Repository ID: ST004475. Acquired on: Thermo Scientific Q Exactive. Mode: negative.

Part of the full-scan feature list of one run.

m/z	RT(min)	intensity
419.229	6.14	1.1e5
171.027	6.14	1.1e5
393.213	6.14	1.0e5
241.108	6.14	1.0e5
410.062	6.14	1.0e5
95.050	6.14	9.9e4
277.129	6.14	9.3e4
275.150	6.14	9.0e4
335.171	6.14	8.9e4
346.260	6.14	8.8e4
331.177	6.14	8.2e4
495.281	6.14	8.0e4
433.244	6.14	7.7e4
347.171	6.14	7.7e4
473.074	6.14	7.5e4
72.009	6.14	7.2e4
449.239	6.14	7.2e4
461.275	6.14	7.1e4
235.974	6.14	6.9e4
511.275	6.14	6.5e4
194.988	6.14	6.2e4
139.077	6.14	6.1e4
680.957	6.14	5.9e4
463.254	6.14	5.9e4
289.129	6.14	5.6e4
151.076	6.14	5.0e4
92.034	6.14	5.0e4
459.260	6.14	4.9e4
435.260	6.14	4.7e4
225.113	6.14	4.5e4
146.025	6.14	4.4e4
108.046	6.14	4.3e4
475.255	6.14	4.0e4
459.327	6.14	2.5e5
309.068	6.14	2.0e5
97.066	6.14	2.0e5
140.999	6.14	1.8e5
333.155	6.14	1.7e5
317.160	6.14	1.5e5
437.239	6.14	1.5e5
305.161	6.14	1.4e5
246.042	6.14	1.4e5
259.118	6.14	1.4e5
259.091	6.14	1.4e5
391.197	6.14	1.2e5
299.150	6.14	1.1e5
215.065	6.14	1.1e5
391.071	6.14	1.1e5
123.057	6.14	9.8e4
297.153	6.14	9.2e4
477.270	6.14	8.7e4
273.134	6.14	8.0e4
373.187	6.14	7.7e4
180.038	6.14	7.3e4
491.286	6.14	6.5e4
291.145	6.14	6.1e4
403.234	6.14	5.9e4
493.265	6.14	5.9e4
345.192	6.14	5.6e4
417.213	6.14	5.6e4
124.040	6.14	5.5e4
377.182	6.14	5.2e4
535.291	6.14	5.0e4
395.192	6.14	5.0e4
431.228	6.14	4.7e4
389.218	6.14	4.6e4
285.026	6.14	4.6e4
181.035	6.14	4.4e4
553.322	6.14	4.4e4
125.061	6.14	4.3e4
135.051	6.14	4.3e4
267.090	6.14	4.0e4
121.066	6.14	4.0e4
140.838	6.14	3.8e4
360.990	6.14	3.6e4
127.051	6.15	2.0e5
325.184	6.15	1.6e5
375.203	6.15	1.1e5
357.192	6.15	9.3e4
319.176	6.15	7.7e4
244.130	6.15	7.6e4
405.213	6.15	6.1e4
196.011	6.15	5.6e4
153.092	6.15	5.4e4
451.255	6.15	5.4e4
145.087	6.15	5.1e4
233.103	6.15	5.0e4
337.187	6.15	5.0e4
109.030	6.15	4.8e4
535.312	6.15	4.6e4
195.102	6.15	4.4e4
303.145	6.15	3.9e4
359.208	6.15	3.9e4
153.056	6.15	3.6e4
122.061	6.15	3.6e4
235.181	6.15	3.3e4
159.002	6.16	2.4e5
311.169	6.16	2.3e5
164.039	6.16	1.9e5
137.036	6.16	8.6e4
193.065	6.16	8.4e4
435.223	6.16	8.2e4
236.971	6.16	6.9e4
217.108	6.16	6.3e4
329.161	6.16	5.8e4
140.970	6.16	5.0e4
479.286	6.16	5.0e4
387.203	6.16	4.6e4
213.964	6.16	3.5e4
105.038	6.16	3.5e4
250.031	6.16	3.4e4
461.239	6.16	3.3e4
103.957	6.17	2.8e5
158.989	6.17	1.6e5
163.063	6.17	7.3e4
131.091	6.17	5.8e4
97.029	6.17	5.6e4
196.073	6.17	4.6e4
140.036	6.17	3.1e4
116.935	6.18	3.5e5
224.166	6.18	8.9e4
129.976	6.18	7.2e4
152.035	6.18	4.3e4
303.181	6.18	3.3e4
105.955	6.19	1.5e5
450.980	6.19	6.9e4
516.951	6.19	4.1e4
124.052	6.20	6.4e4
168.003	6.20	5.9e4
680.958	6.20	3.1e4
82.003	6.21	4.7e4
248.973	6.21	4.0e4
297.103	6.21	3.5e4
163.941	6.21	3.5e4
176.984	6.21	3.3e4
148.970	6.22	1.0e5
368.977	6.22	6.8e4
119.947	6.22	3.4e4
198.954	6.22	3.3e4
105.955	6.23	1.4e5
148.906	6.23	1.4e5
147.963	6.23	6.6e4
215.115	6.23	3.4e4
101.981	6.24	9.2e4
87.020	6.24	5.1e4
434.948	6.24	3.7e4
116.929	6.25	3.4e5
88.004	6.25	2.3e5
253.086	6.25	1.3e5
135.045	6.25	1.2e5
119.976	6.25	1.1e5
135.971	6.25	9.2e4
110.036	6.25	3.9e4
145.971	6.25	3.8e4
142.925	6.25	3.5e4
213.150	6.26	5.9e4
83.001	6.26	3.4e4
148.906	6.27	1.9e5
157.994	6.27	1.1e5
117.929	6.27	4.4e4
195.077	6.27	3.1e4
125.043	6.27	3.1e4
150.921	6.28	1.9e5
164.042	6.28	9.0e4
139.015	6.28	3.8e4
138.020	6.29	2.0e5
158.939	6.29	1.9e5
123.947	6.29	1.2e5
123.859	6.29	7.5e4
314.946	6.29	6.3e4
125.855	6.29	5.7e4
352.946	6.29	4.5e4
165.038	6.30	1.9e5
159.939	6.30	1.0e5
154.947	6.30	5.5e4
256.996	6.30	4.2e4
196.025	6.30	3.6e4
163.988	6.30	3.2e4
124.984	6.31	1.2e5
152.919	6.31	8.8e4
106.041	6.31	4.1e4
162.020	6.31	3.1e4
160.935	6.32	2.7e5
220.996	6.32	7.3e4
103.025	6.33	4.9e4
182.920	6.33	4.3e4
132.930	6.33	4.2e4
118.030	6.33	4.1e4
142.051	6.33	4.0e4
234.976	6.34	1.9e5
122.025	6.34	5.7e4
146.059	6.34	4.1e4
153.031	6.34	3.5e4
232.975	6.35	7.3e4
105.039	6.35	4.7e4
165.040	6.36	6.9e4
135.030	6.36	5.1e4
197.055	6.36	4.7e4
83.050	6.36	3.6e4
143.046	6.37	1.3e5
215.092	6.37	1.3e5
277.129	6.37	9.5e4
161.082	6.37	8.1e4
167.044	6.37	6.6e4
191.020	6.37	5.4e4
149.046	6.37	4.3e4
125.036	6.37	4.2e4
101.072	6.37	3.2e4
202.026	6.38	1.4e5
177.077	6.38	1.3e5
243.010	6.38	7.8e4
130.931	6.38	7.7e4
168.013	6.38	3.8e4
243.124	6.39	6.5e4
213.015	6.39	6.1e4
90.028	6.39	5.9e4
249.047	6.39	5.6e4
273.134	6.39	5.0e4
289.039	6.39	4.0e4
99.028	6.39	3.7e4
271.228	6.39	3.6e4
241.108	6.39	3.3e4
159.066	6.40	2.6e5
99.926	6.40	1.6e5
203.023	6.40	1.5e5
116.035	6.40	1.2e5
141.895	6.40	6.3e4
291.145	6.40	5.0e4
159.887	6.40	4.9e4
331.050	6.40	4.5e4
121.072	6.40	3.1e4
130.051	6.41	8.8e4
105.039	6.41	7.5e4
203.093	6.41	6.9e4
219.007	6.41	4.3e4
257.140	6.41	3.2e4
103.040	6.42	2.7e5
174.992	6.42	2.5e5
127.040	6.42	1.4e5
112.041	6.42	9.5e4
231.087	6.42	8.3e4
202.029	6.42	7.7e4
245.103	6.42	6.6e4
229.108	6.42	4.1e4
163.061	6.42	4.0e4
144.030	6.42	3.9e4
125.061	6.42	3.8e4
92.975	6.43	1.5e5
147.066	6.43	8.9e4
141.894	6.43	5.2e4
94.972	6.43	5.0e4
183.005	6.43	4.0e4
126.020	6.43	4.0e4
169.051	6.43	4.0e4
290.023	6.43	3.7e4
72.993	6.44	1.0e5
217.108	6.44	6.1e4
102.020	6.44	5.6e4
191.092	6.44	5.1e4
112.999	6.44	4.7e4
159.011	6.44	3.5e4
133.051	6.45	1.5e5
175.061	6.45	1.4e5
233.103	6.45	6.6e4
110.025	6.45	5.1e4
106.041	6.45	3.6e4
143.915	6.46	1.0e5
247.119	6.46	3.2e4
134.866	6.47	3.6e5
180.924	6.47	2.0e5
189.013	6.47	1.8e5
125.945	6.47	1.2e5
182.922	6.47	7.8e4
164.035	6.47	4.9e4
268.041	6.47	3.8e4
120.038	6.47	3.7e4
104.069	6.47	3.3e4
154.942	6.47	3.2e4
143.892	6.47	3.2e4
186.038	6.47	2.5e5
157.872	6.47	2.4e5
157.871	6.47	1.4e5
159.869	6.47	1.0e5
116.044	6.47	5.5e4
124.899	6.47	4.9e4
95.980	6.47	4.7e4
163.040	6.47	4.0e4
138.860	6.48	9.3e4
303.233	6.48	3.3e4
136.862	6.49	1.2e5
228.049	6.49	4.0e4
139.897	6.50	1.8e5
167.852	6.50	8.3e4
152.986	6.50	8.0e4
246.005	6.50	3.3e4
224.803	6.51	2.7e5
225.796	6.51	2.1e5
123.858	6.51	1.5e5
226.801	6.51	1.4e5
125.854	6.51	1.1e5
201.113	6.51	6.6e4
178.815	6.51	5.7e4
250.031	6.51	5.0e4
176.817	6.51	4.6e4
183.898	6.51	4.2e4
231.124	6.51	3.3e4
144.028	6.51	3.1e4
168.028	6.52	1.0e5
216.830	6.52	1.0e5
249.841	6.52	5.8e4
227.794	6.52	4.9e4
140.964	6.53	3.4e5
102.056	6.53	2.1e5
133.064	6.53	1.2e5
137.905	6.53	6.6e4
106.041	6.53	4.9e4
228.799	6.53	3.7e4
231.060	6.53	3.6e4
215.838	6.54	3.0e5
247.843	6.54	1.6e5
236.879	6.54	1.5e5
154.942	6.54	5.1e4
240.876	6.54	3.7e4
214.833	6.55	3.5e5
245.845	6.55	1.7e5
238.877	6.55	1.4e5
123.859	6.55	1.1e5
128.940	6.55	6.2e4
156.912	6.55	5.9e4
202.072	6.55	5.7e4
181.014	6.55	5.4e4
179.035	6.55	3.2e4
288.120	6.56	3.7e4
179.919	6.56	3.6e4
217.836	6.57	1.3e5
171.066	6.57	9.8e4
105.039	6.57	8.9e4
174.932	6.58	3.4e4
187.108	6.58	3.2e4
140.036	6.59	1.2e5
96.046	6.59	7.8e4
83.001	6.59	4.9e4
105.019	6.59	4.3e4
127.077	6.59	4.1e4
321.087	6.60	8.7e4
184.025	6.60	5.4e4
169.850	6.61	1.1e5
350.040	6.61	8.8e4
272.089	6.61	7.0e4
88.988	6.61	5.3e4
83.049	6.61	5.2e4
166.023	6.62	4.1e4
187.108	6.62	3.5e4
125.855	6.63	9.3e4
132.966	6.63	9.1e4
83.001	6.63	5.4e4
187.098	6.64	2.1e5
308.072	6.64	1.8e5
304.061	6.64	3.7e4
432.043	6.65	3.9e4
123.947	6.69	1.1e5
125.945	6.69	9.6e4
348.087	6.70	8.1e4
173.082	6.71	9.2e4
86.025	6.71	8.6e4
219.087	6.72	6.9e4
143.035	6.72	5.4e4
161.046	6.73	3.4e5
254.034	6.73	3.3e4
165.019	6.74	3.7e5
201.077	6.74	9.0e4
398.120	6.74	7.7e4
187.109	6.77	5.0e4
237.084	6.79	5.1e4
141.070	6.80	3.4e5
177.092	6.80	3.4e4
144.976	6.80	3.2e4
189.077	6.82	5.0e4
133.064	6.83	4.1e4
256.092	6.84	9.9e4
187.061	6.84	9.1e4
140.964	6.85	3.5e5
125.855	6.85	5.4e4
206.942	6.85	3.5e4
148.991	6.85	3.2e4
187.109	6.88	6.5e4
186.088	6.89	3.1e4
355.056	6.90	3.9e4
80.917	6.90	3.2e4
273.053	6.91	1.4e5
207.081	6.91	8.1e4
83.049	6.91	5.2e4
101.061	6.92	8.8e4
217.072	6.92	4.5e4
140.964	6.93	2.8e5
160.061	6.93	9.0e4
141.071	6.94	3.7e5
165.038	6.96	8.2e4
119.976	6.98	6.6e4
152.002	6.98	4.9e4
